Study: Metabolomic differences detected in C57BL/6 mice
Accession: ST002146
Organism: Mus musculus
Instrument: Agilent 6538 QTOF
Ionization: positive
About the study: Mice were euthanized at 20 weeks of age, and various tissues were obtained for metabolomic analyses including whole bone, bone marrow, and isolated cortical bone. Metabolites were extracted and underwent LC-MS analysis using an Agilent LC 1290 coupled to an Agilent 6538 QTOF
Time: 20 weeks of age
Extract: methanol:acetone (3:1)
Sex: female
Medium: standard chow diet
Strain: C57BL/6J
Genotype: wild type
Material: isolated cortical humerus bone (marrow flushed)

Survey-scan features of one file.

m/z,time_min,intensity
1142.731,23.36,1.9e3
268.262,23.36,1.8e3
213.139,23.39,2.8e3
231.053,23.39,2.5e3
556.856,23.41,7.8e3
896.786,23.41,6.2e3
830.796,23.41,3.1e3
705.573,23.41,2.4e3
734.812,23.41,2.2e3
804.838,23.41,1.8e3
333.144,23.41,1.8e3
111.091,23.41,1.7e3
355.279,23.41,1.5e3
1263.738,23.41,1.4e3
121.964,23.41,1.4e3
650.852,23.41,1.4e3
854.814,23.43,3.0e3
923.804,23.43,2.8e3
752.785,23.43,1.8e3
1210.715,23.43,1.5e3
447.901,23.45,3.1e3
635.874,23.45,2.3e3
966.774,23.45,2.3e3
1152.763,23.45,2.1e3
1127.766,23.45,1.8e3
472.898,23.48,7.9e3
624.837,23.48,7.9e3
964.773,23.48,5.4e3
898.784,23.48,2.6e3
499.901,23.48,2.2e3
462.870,23.48,1.6e3
1033.773,23.48,1.6e3
540.878,23.50,9.7e3
227.950,23.50,6.8e3
530.855,23.50,2.3e3
165.135,23.50,1.8e3
744.848,23.52,7.6e3
490.861,23.52,3.1e3
839.831,23.52,2.5e3
718.845,23.52,2.3e3
1372.691,23.52,1.8e3
676.854,23.54,8.5e3
1100.748,23.54,4.0e3
812.830,23.54,3.9e3
1006.757,23.54,2.6e3
818.770,23.54,2.2e3
990.788,23.54,2.0e3
1058.772,23.54,1.9e3
1220.749,23.54,1.8e3
1008.792,23.54,1.8e3
746.881,23.54,1.6e3
936.823,23.54,1.4e3
828.802,23.57,7.6e3
880.817,23.57,4.2e3
948.804,23.57,3.8e3
694.824,23.57,3.5e3
1304.707,23.57,1.8e3
704.861,23.57,1.5e3
596.886,23.57,1.5e3
974.801,23.59,9.1e3
760.812,23.59,8.5e3
1042.790,23.59,7.1e3
1032.761,23.59,4.1e3
1246.747,23.59,3.5e3
1236.720,23.59,3.2e3
1016.791,23.59,3.1e3
1168.734,23.59,3.1e3
558.852,23.59,3.1e3
938.769,23.59,3.0e3
991.790,23.59,2.4e3
369.258,23.59,1.8e3
804.829,23.59,1.7e3
1076.781,23.59,1.6e3
1144.752,23.59,1.4e3
922.801,23.61,2.6e3
1084.777,23.61,2.5e3
786.826,23.61,2.4e3
907.818,23.61,2.2e3
1059.778,23.61,1.9e3
1034.758,23.61,1.9e3
1450.705,23.61,1.4e3
692.827,23.63,9.0e3
1110.775,23.63,6.0e3
1382.719,23.63,2.1e3
1178.760,23.66,4.9e3
1102.743,23.66,1.6e3
776.790,23.66,1.5e3
394.876,23.66,1.4e3
298.022,23.68,2.7e3
940.806,23.68,1.7e3
252.959,23.68,1.7e3
1049.742,23.68,1.4e3
872.818,23.70,1.9e3
610.910,23.70,1.6e3
447.283,23.70,1.4e3
1314.734,23.73,2.5e3
363.925,23.73,2.4e3
507.324,23.73,1.7e3
752.776,23.73,1.4e3
146.978,23.75,3.1e3
298.965,23.75,3.0e3
975.804,23.75,1.9e3
406.944,23.75,1.6e3
800.857,23.75,1.4e3
1226.695,23.75,1.4e3
771.845,23.77,2.5e3
437.183,23.79,3.7e3
215.119,23.79,3.1e3
734.802,23.79,2.3e3
802.788,23.82,2.7e3
530.847,23.82,1.9e3
761.829,23.82,1.6e3
709.819,23.82,1.5e3
176.062,23.84,4.3e3
800.848,23.84,1.6e3
107.965,23.86,6.3e3
814.864,23.86,1.6e3
1101.761,23.86,1.5e3
170.959,23.86,1.4e3
213.144,23.88,3.0e3
190.044,23.88,1.9e3
106.955,23.91,2.9e3
120.078,23.91,2.7e3
126.973,23.91,2.2e3
453.164,23.93,2.1e3
437.190,23.95,3.5e3
598.842,23.95,2.8e3
447.894,23.95,2.5e3
116.102,23.95,2.0e3
438.187,23.95,1.6e3
228.954,23.98,2.1e3
666.822,23.98,1.9e3
744.848,24.00,4.3e3
389.243,24.00,2.3e3
530.855,24.00,1.7e3
355.279,24.00,1.5e3
664.874,24.00,1.5e3
116.106,24.04,2.0e3
231.058,24.07,2.5e3
490.868,24.07,1.9e3
282.271,24.07,1.7e3
213.139,24.09,2.5e3
273.160,24.09,1.8e3
507.316,24.13,1.4e3
252.965,24.16,2.6e3
317.116,24.16,1.8e3
734.793,24.16,1.8e3
144.137,24.18,1.8e3
277.100,24.18,1.4e3
296.289,24.20,2.0e3
240.171,24.20,1.9e3
328.230,24.23,1.4e3
162.996,24.25,5.6e3
447.901,24.25,2.6e3
269.991,24.25,2.5e3
213.144,24.25,2.2e3
149.115,24.25,1.6e3
163.125,24.25,1.5e3
437.183,24.27,2.3e3
582.856,24.27,1.4e3
378.897,24.29,1.6e3
610.902,24.29,1.4e3
215.119,24.32,2.9e3
399.305,24.32,1.5e3
718.835,24.34,2.1e3
446.879,24.34,1.6e3
213.139,24.36,2.0e3
802.788,24.38,1.5e3
337.097,24.38,1.4e3
540.878,24.41,3.8e3
126.969,24.41,2.4e3
786.816,24.41,1.7e3
190.044,24.41,1.6e3
610.910,24.41,1.6e3
420.875,24.43,4.6e3
144.133,24.43,1.6e3
218.103,24.43,1.4e3
368.423,24.43,1.4e3
315.187,24.45,1.4e3
336.918,24.47,3.5e3
447.283,24.50,1.4e3
166.133,24.57,2.9e3
282.271,24.57,1.6e3
291.116,24.59,2.3e3
203.061,24.61,1.8e3
274.064,24.61,1.4e3
556.856,24.63,3.3e3
369.252,24.63,1.4e3
269.985,24.66,2.3e3
502.923,24.66,1.5e3
379.913,24.66,1.5e3
162.992,24.68,6.6e3
161.013,24.68,2.6e3
116.102,24.68,1.5e3
231.058,24.70,3.3e3
404.905,24.70,3.1e3
163.130,24.70,2.2e3
158.013,24.70,1.5e3
315.181,24.72,1.7e3
268.262,24.75,1.8e3
163.125,24.77,1.4e3
